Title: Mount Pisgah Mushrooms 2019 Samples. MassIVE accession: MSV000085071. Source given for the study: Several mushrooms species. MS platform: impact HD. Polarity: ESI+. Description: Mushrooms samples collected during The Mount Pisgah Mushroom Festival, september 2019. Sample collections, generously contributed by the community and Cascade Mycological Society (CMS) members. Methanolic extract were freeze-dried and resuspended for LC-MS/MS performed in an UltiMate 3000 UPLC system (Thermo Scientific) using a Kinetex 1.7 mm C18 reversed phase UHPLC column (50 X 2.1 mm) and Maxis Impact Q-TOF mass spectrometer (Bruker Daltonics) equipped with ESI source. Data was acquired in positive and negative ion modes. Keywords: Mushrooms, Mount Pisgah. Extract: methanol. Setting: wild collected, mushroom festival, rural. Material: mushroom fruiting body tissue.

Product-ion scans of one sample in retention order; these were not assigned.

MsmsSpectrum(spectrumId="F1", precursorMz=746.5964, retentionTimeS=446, m_z=np.array([236.1315,335.2122,484.3593,485.3680,498.3793,499.3779,602.5208,603.5375,604.5419,746.5967]), RelativeIntensity=np.array([7.3,10.3,22.4,17.3,21.6,6.1,6.4,17.4,12.2,100.0]))

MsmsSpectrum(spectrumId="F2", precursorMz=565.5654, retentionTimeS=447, m_z=np.array([252.2164,276.2577,281.2824,282.2681,283.2698,299.2960,309.3152,310.3006,311.3040,327.3268]), RelativeIntensity=np.array([12.4,17.8,19.0,93.2,27.7,20.9,16.5,100.0,23.0,25.3]))

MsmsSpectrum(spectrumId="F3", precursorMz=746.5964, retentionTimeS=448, m_z=np.array([236.1367,480.3643,484.3642,485.3657,498.3730,602.5267,603.5319,743.4395,743.5773,746.5974]), RelativeIntensity=np.array([12.4,6.4,28.4,6.8,12.4,5.2,9.3,5.7,6.3,100.0]))

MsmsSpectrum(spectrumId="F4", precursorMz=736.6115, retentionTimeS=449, m_z=np.array([144.0799,236.1344,456.3642,474.3747,475.3781,480.3645,498.3748,499.3784,734.5965,736.6108]), RelativeIntensity=np.array([2.2,15.6,5.7,39.7,11.7,5.4,15.9,4.3,3.6,100.0]))

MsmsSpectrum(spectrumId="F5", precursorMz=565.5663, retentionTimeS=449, m_z=np.array([281.2862,282.2667,283.2704,299.2940,309.3159,310.2988,311.3057,312.3154,327.3277,563.3742]), RelativeIntensity=np.array([17.6,100.0,28.4,22.7,26.2,76.0,22.9,9.8,30.7,10.2]))

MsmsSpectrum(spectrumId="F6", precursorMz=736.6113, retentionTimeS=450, m_z=np.array([236.1344,456.3647,474.3748,475.3792,476.3798,480.3637,498.3752,499.3788,734.5929,736.6106]), RelativeIntensity=np.array([14.1,5.4,36.7,10.4,2.1,4.1,14.6,4.4,3.1,100.0]))

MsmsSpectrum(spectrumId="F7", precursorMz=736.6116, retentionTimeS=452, m_z=np.array([144.0799,236.1345,456.3650,474.3748,475.3776,480.3646,498.3752,499.3790,734.5939,736.6115]), RelativeIntensity=np.array([2.2,12.5,5.8,35.1,11.4,4.7,14.6,5.3,2.9,100.0]))

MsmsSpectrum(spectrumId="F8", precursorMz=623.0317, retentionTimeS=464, m_z=np.array([351.9477,393.9635,455.9772,475.9885,477.9859,540.0049,541.0026,558.0157,621.4183,623.0314]), RelativeIntensity=np.array([8.2,13.5,9.9,14.1,19.6,77.5,8.2,22.2,8.3,100.0]))

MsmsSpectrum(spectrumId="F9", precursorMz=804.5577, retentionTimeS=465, m_z=np.array([86.0661,146.9611,599.5056,621.4869,622.4880,623.4957,745.4829,746.4851,747.4841,804.5573]), RelativeIntensity=np.array([14.5,100.0,31.1,80.1,50.9,24.4,55.6,24.0,16.2,75.3]))

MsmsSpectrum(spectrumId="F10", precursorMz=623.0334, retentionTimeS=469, m_z=np.array([331.9481,393.9587,415.9583,455.9830,475.9951,477.9882,540.0043,558.0173,558.4797,623.0309]), RelativeIntensity=np.array([13.4,17.7,10.6,19.6,15.9,30.5,100.0,24.1,9.6,98.0]))

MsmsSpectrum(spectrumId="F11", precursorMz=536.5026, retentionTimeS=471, m_z=np.array([109.0752,250.2369,256.2480,262.2392,263.2416,280.2492,282.2692,299.2945,499.2696,533.3693]), RelativeIntensity=np.array([5.2,8.6,6.1,100.0,20.7,24.3,24.2,5.8,4.9,7.6]))

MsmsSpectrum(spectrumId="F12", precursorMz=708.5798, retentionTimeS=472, m_z=np.array([236.1350,446.3465,474.3728,495.2712,496.2617,551.3278,552.3314,607.3922,663.4567,708.5808]), RelativeIntensity=np.array([9.7,15.9,17.9,11.9,9.7,36.2,10.5,25.8,24.3,100.0]))

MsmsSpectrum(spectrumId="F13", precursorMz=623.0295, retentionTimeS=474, m_z=np.array([331.9408,393.9634,413.9659,475.9855,477.9845,540.0051,540.9980,558.0151,621.4208,623.0316]), RelativeIntensity=np.array([7.7,13.1,13.2,18.5,21.0,89.1,8.6,18.9,11.3,100.0]))

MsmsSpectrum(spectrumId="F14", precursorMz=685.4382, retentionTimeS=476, m_z=np.array([176.0471,179.0927,280.2538,282.2709,298.2648,683.6223,685.4401]), RelativeIntensity=np.array([7.8,4.5,4.9,9.0,6.1,8.0,100.0]))

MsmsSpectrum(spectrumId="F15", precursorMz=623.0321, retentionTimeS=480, m_z=np.array([331.9367,393.9657,413.9695,455.9790,475.9918,477.9855,540.0041,558.0128,621.4210,623.0317]), RelativeIntensity=np.array([8.9,12.9,11.0,13.2,28.3,49.1,77.2,24.3,10.0,100.0]))

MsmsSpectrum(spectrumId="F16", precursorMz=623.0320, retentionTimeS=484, m_z=np.array([351.9545,393.9669,455.9868,475.9947,477.9817,540.0036,541.0087,558.0158,621.4174,623.0320]), RelativeIntensity=np.array([9.6,18.9,13.8,34.9,24.3,100.0,11.3,24.2,19.4,81.7]))

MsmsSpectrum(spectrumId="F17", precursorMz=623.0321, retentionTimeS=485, m_z=np.array([331.9417,393.9610,413.9755,455.9864,475.9853,477.9858,540.0063,558.0106,621.4216,623.0326]), RelativeIntensity=np.array([14.2,18.5,15.6,26.1,19.8,40.9,87.8,22.7,17.0,100.0]))

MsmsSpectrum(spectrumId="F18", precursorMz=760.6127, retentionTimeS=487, m_z=np.array([184.0547,236.1366,480.3634,498.3768,499.3784,671.5229,672.5286,684.5524,758.5944,760.6132]), RelativeIntensity=np.array([14.8,12.2,10.5,46.0,11.6,31.8,16.4,4.2,24.1,100.0]))

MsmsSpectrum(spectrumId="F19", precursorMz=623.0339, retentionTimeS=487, m_z=np.array([393.9648,413.9745,475.9919,477.9874,478.9800,540.0024,558.0121,621.4197,621.4964,623.0334]), RelativeIntensity=np.array([10.8,11.5,12.8,25.8,7.1,75.1,19.4,17.1,6.7,100.0]))

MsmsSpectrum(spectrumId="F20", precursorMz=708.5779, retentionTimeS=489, m_z=np.array([236.1419,446.3432,470.3447,474.3756,475.3770,495.2557,551.3226,607.3868,663.4503,708.5815]), RelativeIntensity=np.array([12.1,20.7,11.4,11.3,10.8,10.4,23.5,24.8,21.2,100.0]))

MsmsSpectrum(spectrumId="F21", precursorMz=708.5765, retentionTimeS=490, m_z=np.array([236.1319,446.3438,474.3715,495.2664,498.3784,551.3281,552.3329,607.3942,663.4512,708.5761]), RelativeIntensity=np.array([9.5,21.8,15.0,13.2,13.9,27.5,10.6,21.4,15.2,100.0]))

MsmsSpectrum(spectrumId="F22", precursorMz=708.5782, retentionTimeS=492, m_z=np.array([236.1301,446.3436,474.3770,495.2581,498.3804,551.3304,607.3943,639.4952,663.4504,708.5773]), RelativeIntensity=np.array([9.7,26.4,15.4,16.0,11.0,11.7,20.0,17.7,12.4,100.0]))

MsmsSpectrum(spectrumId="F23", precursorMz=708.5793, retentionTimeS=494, m_z=np.array([236.1354,446.3453,474.3746,495.2589,496.2595,551.3273,607.3917,639.5021,663.4589,708.5784]), RelativeIntensity=np.array([15.1,23.3,14.2,10.9,10.3,16.9,22.0,27.1,14.9,100.0]))

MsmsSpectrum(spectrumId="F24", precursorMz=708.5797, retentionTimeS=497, m_z=np.array([236.1351,446.3408,474.3745,495.2622,551.3267,552.3311,607.3931,639.4944,640.4998,708.5806]), RelativeIntensity=np.array([14.4,22.3,16.3,16.3,27.8,9.4,21.1,56.8,22.3,100.0]))

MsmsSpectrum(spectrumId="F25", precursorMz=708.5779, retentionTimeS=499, m_z=np.array([236.1369,446.3456,474.3805,495.2632,498.3793,551.3304,552.3321,607.3887,639.4962,708.5780]), RelativeIntensity=np.array([14.7,22.2,17.9,17.1,11.6,23.3,11.7,22.9,15.5,100.0]))

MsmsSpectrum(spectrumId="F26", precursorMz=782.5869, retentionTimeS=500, m_z=np.array([184.0549,185.0569,695.5211,696.5295,697.5348,698.5452,780.5349,782.5901]), RelativeIntensity=np.array([100.0,4.2,21.4,14.2,9.0,4.2,5.0,29.0]))

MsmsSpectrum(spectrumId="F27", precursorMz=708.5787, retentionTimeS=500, m_z=np.array([236.1365,446.3417,474.3752,551.3220,607.3900,639.4947,640.5014,663.4534,664.4631,708.5797]), RelativeIntensity=np.array([16.1,20.8,10.9,19.2,17.1,19.5,10.5,17.1,13.7,100.0]))

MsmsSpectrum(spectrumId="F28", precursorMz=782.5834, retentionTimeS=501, m_z=np.array([184.0552,695.5222,696.5247,697.5367,708.5539,782.5873]), RelativeIntensity=np.array([100.0,23.6,10.9,4.2,4.8,20.3]))

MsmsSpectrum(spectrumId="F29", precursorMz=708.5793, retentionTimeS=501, m_z=np.array([236.1315,446.3469,447.3437,474.3777,495.2625,551.3276,607.3905,639.4932,663.4550,708.5795]), RelativeIntensity=np.array([7.8,19.3,8.5,11.7,21.1,21.7,19.7,25.8,16.0,100.0]))

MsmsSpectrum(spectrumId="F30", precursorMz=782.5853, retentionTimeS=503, m_z=np.array([184.0553,185.0578,597.4900,695.5255,696.5300,697.5376,708.5563,782.5925]), RelativeIntensity=np.array([100.0,4.2,4.1,39.5,15.4,6.9,6.7,24.4]))

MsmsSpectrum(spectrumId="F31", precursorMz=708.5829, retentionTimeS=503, m_z=np.array([236.1344,446.3460,474.3724,495.2606,551.3318,552.3309,607.3936,608.3979,663.4521,708.5804]), RelativeIntensity=np.array([12.2,17.8,18.7,13.9,24.2,19.2,19.6,12.2,26.7,100.0]))

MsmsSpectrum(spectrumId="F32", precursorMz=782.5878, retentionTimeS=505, m_z=np.array([184.0549,695.5248,696.5297,697.5443,782.5897]), RelativeIntensity=np.array([100.0,34.1,9.0,7.5,28.5]))

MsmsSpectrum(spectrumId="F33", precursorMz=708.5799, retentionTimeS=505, m_z=np.array([446.3415,474.3757,495.2639,551.3259,552.3356,607.3903,608.3920,663.4542,664.4553,708.5795]), RelativeIntensity=np.array([20.0,22.7,47.0,52.8,20.5,57.7,16.2,47.0,32.8,100.0]))

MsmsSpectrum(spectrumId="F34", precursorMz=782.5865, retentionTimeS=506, m_z=np.array([124.0643,184.0549,185.0572,207.9775,695.5247,696.5250,697.5298,708.5471,780.5560,782.5922]), RelativeIntensity=np.array([9.3,100.0,9.4,4.5,38.1,16.8,4.7,4.8,5.1,23.4]))

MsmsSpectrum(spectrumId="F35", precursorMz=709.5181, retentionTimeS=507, m_z=np.array([236.1340,446.3430,495.2638,496.2675,551.3271,552.3299,607.3914,608.3954,663.4537,664.4568]), RelativeIntensity=np.array([11.0,13.1,92.8,26.9,100.0,34.3,97.3,38.5,80.8,28.0]))

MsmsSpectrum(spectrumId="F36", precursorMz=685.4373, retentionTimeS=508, m_z=np.array([683.6285,685.4370]), RelativeIntensity=np.array([0.7,100.0]))

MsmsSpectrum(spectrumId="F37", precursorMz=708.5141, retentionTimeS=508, m_z=np.array([439.1956,495.2633,496.2643,551.3264,552.3311,607.3909,608.3941,609.3946,663.4542,664.4584]), RelativeIntensity=np.array([12.9,83.1,23.3,99.2,31.5,100.0,33.7,10.7,79.0,32.0]))

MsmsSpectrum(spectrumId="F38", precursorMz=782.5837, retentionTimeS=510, m_z=np.array([124.0636,184.0543,185.0564,551.3248,607.3891,663.4522,695.5239,696.5226,697.5381,782.5932]), RelativeIntensity=np.array([27.7,100.0,10.8,11.5,11.9,10.7,45.2,19.8,14.9,40.6]))

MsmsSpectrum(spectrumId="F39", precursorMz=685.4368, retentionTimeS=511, m_z=np.array([685.4366]), RelativeIntensity=np.array([100.0]))

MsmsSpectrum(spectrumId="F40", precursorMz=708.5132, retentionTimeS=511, m_z=np.array([439.1986,495.2617,496.2647,551.3260,552.3292,553.3323,607.3896,608.3934,663.4544,664.4561]), RelativeIntensity=np.array([14.5,77.9,22.7,100.0,38.2,8.0,91.8,48.2,74.2,37.7]))

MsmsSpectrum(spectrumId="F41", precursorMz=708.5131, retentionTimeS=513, m_z=np.array([439.1966,495.2619,496.2659,551.3255,552.3282,607.3903,608.3920,663.4534,664.4568,665.4610]), RelativeIntensity=np.array([18.2,90.1,30.3,100.0,37.1,99.2,44.4,73.2,32.5,9.7]))

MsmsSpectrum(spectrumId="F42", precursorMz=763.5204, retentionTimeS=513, m_z=np.array([101.0453,236.1340,480.3664,498.3748,499.3757,500.3889,760.6113,761.6129]), RelativeIntensity=np.array([43.4,14.9,7.1,41.9,14.5,6.3,100.0,50.3]))

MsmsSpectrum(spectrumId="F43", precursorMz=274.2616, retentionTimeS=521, m_z=np.array([70.0369,100.0472,105.0417,106.0588,117.0471,218.0872,254.2352,256.2548,274.2603]), RelativeIntensity=np.array([4.4,4.3,5.1,6.0,4.3,4.9,6.2,11.4,100.0]))

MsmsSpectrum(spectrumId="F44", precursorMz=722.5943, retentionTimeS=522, m_z=np.array([236.1346,460.3577,480.3667,495.2714,498.3775,499.3799,685.4364,686.4481,720.5805,722.5928]), RelativeIntensity=np.array([5.6,29.5,8.8,5.5,7.6,5.6,100.0,27.1,11.8,48.1]))

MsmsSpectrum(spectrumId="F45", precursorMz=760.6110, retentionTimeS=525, m_z=np.array([236.1335,480.3642,498.3748,499.3796,500.3825,671.5229,672.5247,684.5591,758.5938,760.6112]), RelativeIntensity=np.array([13.2,8.7,46.0,12.6,4.6,24.5,13.8,5.3,23.3,100.0]))

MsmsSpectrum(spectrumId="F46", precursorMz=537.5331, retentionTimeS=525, m_z=np.array([281.2824,282.2670,283.2705,299.2934,300.2970]), RelativeIntensity=np.array([19.8,100.0,23.8,23.3,7.7]))

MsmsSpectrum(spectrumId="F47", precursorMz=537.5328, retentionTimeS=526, m_z=np.array([256.2473,281.2832,282.2673,283.2713,299.2944,300.2966,311.2823,499.2732]), RelativeIntensity=np.array([7.0,19.1,100.0,29.1,20.6,5.1,4.9,6.5]))

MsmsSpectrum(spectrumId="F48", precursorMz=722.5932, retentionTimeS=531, m_z=np.array([236.1356,442.3523,460.3598,461.3630,498.3737,685.4379,686.4427,719.4555,720.5932,722.5963]), RelativeIntensity=np.array([13.9,8.6,44.7,15.3,17.3,92.2,22.0,9.9,7.3,100.0]))

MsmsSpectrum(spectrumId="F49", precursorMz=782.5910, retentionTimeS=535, m_z=np.array([124.0629,184.0548,185.0595,695.5245,696.5273,697.5341,708.5515,709.5620,780.5475,782.5948]), RelativeIntensity=np.array([12.4,100.0,6.3,85.9,27.0,15.8,12.0,6.0,5.7,47.1]))

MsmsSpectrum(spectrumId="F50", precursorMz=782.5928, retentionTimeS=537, m_z=np.array([184.0556,185.0572,415.2745,695.5264,696.5310,697.5383,708.5598,709.5558,721.4680,782.5943]), RelativeIntensity=np.array([100.0,5.1,7.0,75.9,37.3,20.5,11.3,6.0,4.1,46.4]))

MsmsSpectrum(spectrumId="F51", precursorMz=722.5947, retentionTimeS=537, m_z=np.array([236.1360,460.3611,461.3621,474.3805,498.3770,551.3295,623.5029,685.4348,686.4438,722.5978]), RelativeIntensity=np.array([18.5,40.3,7.9,6.4,16.1,6.4,7.7,75.9,21.7,100.0]))

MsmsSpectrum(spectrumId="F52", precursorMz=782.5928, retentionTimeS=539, m_z=np.array([124.0697,146.9614,184.0552,415.2727,695.5255,696.5325,697.5345,708.5583,709.5657,782.5942]), RelativeIntensity=np.array([4.1,6.8,100.0,5.6,71.1,33.6,16.7,7.8,5.5,48.5]))

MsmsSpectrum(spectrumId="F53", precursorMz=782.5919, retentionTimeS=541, m_z=np.array([184.0550,185.0577,695.5234,696.5237,697.5293,708.5554,709.5702,782.5912]), RelativeIntensity=np.array([100.0,6.7,57.1,23.8,12.6,11.1,4.7,45.8]))

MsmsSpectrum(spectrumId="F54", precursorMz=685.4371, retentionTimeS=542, m_z=np.array([176.0521,189.0341,380.2860,683.3699,683.4127,683.5332,683.5862,683.6389,685.4372]), RelativeIntensity=np.array([3.7,2.8,2.6,2.6,3.8,3.2,3.1,4.2,100.0]))

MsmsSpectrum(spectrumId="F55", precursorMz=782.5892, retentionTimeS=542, m_z=np.array([184.0551,185.0584,695.5229,696.5245,697.5324,698.5343,708.5452,782.5894]), RelativeIntensity=np.array([100.0,4.3,47.3,26.0,8.1,5.0,8.7,35.0]))

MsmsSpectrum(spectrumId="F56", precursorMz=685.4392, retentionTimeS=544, m_z=np.array([271.1053,282.2610,355.1667,615.0929,683.5991,685.4360]), RelativeIntensity=np.array([4.2,4.0,4.5,3.6,3.6,100.0]))

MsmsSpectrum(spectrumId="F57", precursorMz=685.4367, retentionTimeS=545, m_z=np.array([683.4432,683.6385,685.4355]), RelativeIntensity=np.array([3.8,3.6,100.0]))

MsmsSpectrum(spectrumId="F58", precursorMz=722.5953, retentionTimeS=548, m_z=np.array([236.1327,460.3622,461.3604,474.3750,498.3806,601.5146,623.5023,685.4372,720.5730,722.5966]), RelativeIntensity=np.array([23.3,33.9,8.0,7.1,12.6,9.8,10.1,27.7,8.1,100.0]))

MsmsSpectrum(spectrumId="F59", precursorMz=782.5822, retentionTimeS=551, m_z=np.array([184.0551,185.0583,207.9813,575.5014,597.4822,695.5226,696.5286,782.5895]), RelativeIntensity=np.array([100.0,7.4,22.7,5.9,4.2,19.6,8.8,17.2]))

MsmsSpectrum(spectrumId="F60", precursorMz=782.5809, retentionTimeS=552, m_z=np.array([184.0549,185.0575,207.9813,575.5027,597.4844,695.5236,696.5265,782.5897]), RelativeIntensity=np.array([100.0,5.4,51.6,9.3,6.2,18.7,7.6,16.6]))

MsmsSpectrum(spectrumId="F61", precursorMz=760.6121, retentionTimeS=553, m_z=np.array([184.0550,236.1351,480.3642,498.3758,499.3790,575.5027,576.5062,671.5233,758.5915,760.6123]), RelativeIntensity=np.array([18.7,14.0,9.3,51.5,16.5,48.0,22.2,13.8,9.7,100.0]))

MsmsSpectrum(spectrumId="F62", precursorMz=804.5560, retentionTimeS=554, m_z=np.array([146.9604,599.5030,621.4847,622.4870,623.4991,717.4464,718.4487,745.4824,746.4824,804.5572]), RelativeIntensity=np.array([62.1,15.1,59.3,25.2,20.7,100.0,50.1,40.7,19.0,62.2]))

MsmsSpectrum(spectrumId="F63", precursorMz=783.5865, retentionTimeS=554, m_z=np.array([184.0548,185.0592,207.9813,575.5024,576.5051,597.4850,695.5240,696.5245,783.5930]), RelativeIntensity=np.array([100.0,4.5,71.0,14.7,4.5,8.3,19.2,7.8,8.6]))

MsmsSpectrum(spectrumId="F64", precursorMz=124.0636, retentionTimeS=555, m_z=np.array([83.0317,84.0368,107.0387,108.0424,109.0507,121.0666,122.0732,124.0636]), RelativeIntensity=np.array([37.8,7.8,14.1,5.4,5.8,6.5,8.1,100.0]))

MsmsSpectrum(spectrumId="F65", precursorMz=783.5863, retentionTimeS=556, m_z=np.array([184.0551,185.0576,207.9814,575.5024,576.5052,597.4854,695.5229,696.5272,783.5917]), RelativeIntensity=np.array([100.0,6.5,56.7,11.2,5.0,5.8,21.2,7.8,8.7]))

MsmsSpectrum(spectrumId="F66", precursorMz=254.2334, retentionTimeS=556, m_z=np.array([100.0860,114.1045,123.0966,156.1557,210.2036,212.2220,213.1016,213.2234,254.2369]), RelativeIntensity=np.array([7.6,5.5,7.4,5.5,11.6,100.0,5.8,11.8,19.4]))

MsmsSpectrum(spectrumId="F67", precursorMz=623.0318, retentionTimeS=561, m_z=np.array([331.9467,393.9624,413.9695,415.9694,455.9804,475.9901,477.9844,540.0035,558.0155,623.0312]), RelativeIntensity=np.array([9.1,19.9,12.0,9.8,12.1,16.1,32.1,89.9,26.1,100.0]))

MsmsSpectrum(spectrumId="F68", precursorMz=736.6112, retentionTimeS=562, m_z=np.array([236.1341,456.3624,474.3746,475.3776,476.3855,480.3641,498.3756,499.3745,734.5936,736.6113]), RelativeIntensity=np.array([14.2,5.6,41.6,12.3,3.0,3.8,14.5,5.1,16.7,100.0]))

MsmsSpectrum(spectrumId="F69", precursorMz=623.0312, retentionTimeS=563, m_z=np.array([393.9633,413.9742,415.9672,455.9821,475.9889,477.9847,540.0043,541.0060,558.0131,623.0329]), RelativeIntensity=np.array([16.0,8.9,9.5,14.2,15.1,31.3,88.1,10.7,35.6,100.0]))

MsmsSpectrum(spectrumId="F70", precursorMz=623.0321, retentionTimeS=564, m_z=np.array([393.9630,413.9711,415.9667,455.9806,475.9886,477.9854,540.0026,541.0068,558.0131,623.0323]), RelativeIntensity=np.array([17.0,9.0,11.1,12.2,13.6,32.2,74.9,10.1,23.9,100.0]))

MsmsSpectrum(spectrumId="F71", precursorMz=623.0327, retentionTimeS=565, m_z=np.array([393.9626,413.9710,415.9640,455.9816,475.9886,477.9851,540.0033,541.0115,558.0151,623.0328]), RelativeIntensity=np.array([17.6,12.2,12.4,17.7,17.5,31.3,77.2,9.3,31.0,100.0]))

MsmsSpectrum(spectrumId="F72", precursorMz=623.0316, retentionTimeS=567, m_z=np.array([393.9646,413.9715,415.9658,455.9831,475.9868,477.9851,540.0035,541.0065,558.0150,623.0314]), RelativeIntensity=np.array([18.2,10.6,13.6,15.1,17.9,31.8,84.6,9.9,27.9,100.0]))

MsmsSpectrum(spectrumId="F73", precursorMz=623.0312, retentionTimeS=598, m_z=np.array([393.9649,413.9716,415.9667,455.9828,475.9879,477.9849,540.0041,541.0054,558.0139,623.0317]), RelativeIntensity=np.array([19.4,12.6,8.5,15.0,16.8,26.9,80.6,10.1,30.6,100.0]))

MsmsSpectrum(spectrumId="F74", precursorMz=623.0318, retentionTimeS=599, m_z=np.array([331.9445,393.9638,413.9689,415.9688,455.9846,475.9901,477.9850,540.0033,558.0155,623.0315]), RelativeIntensity=np.array([8.9,16.4,13.9,11.3,17.1,18.4,27.3,71.7,26.4,100.0]))
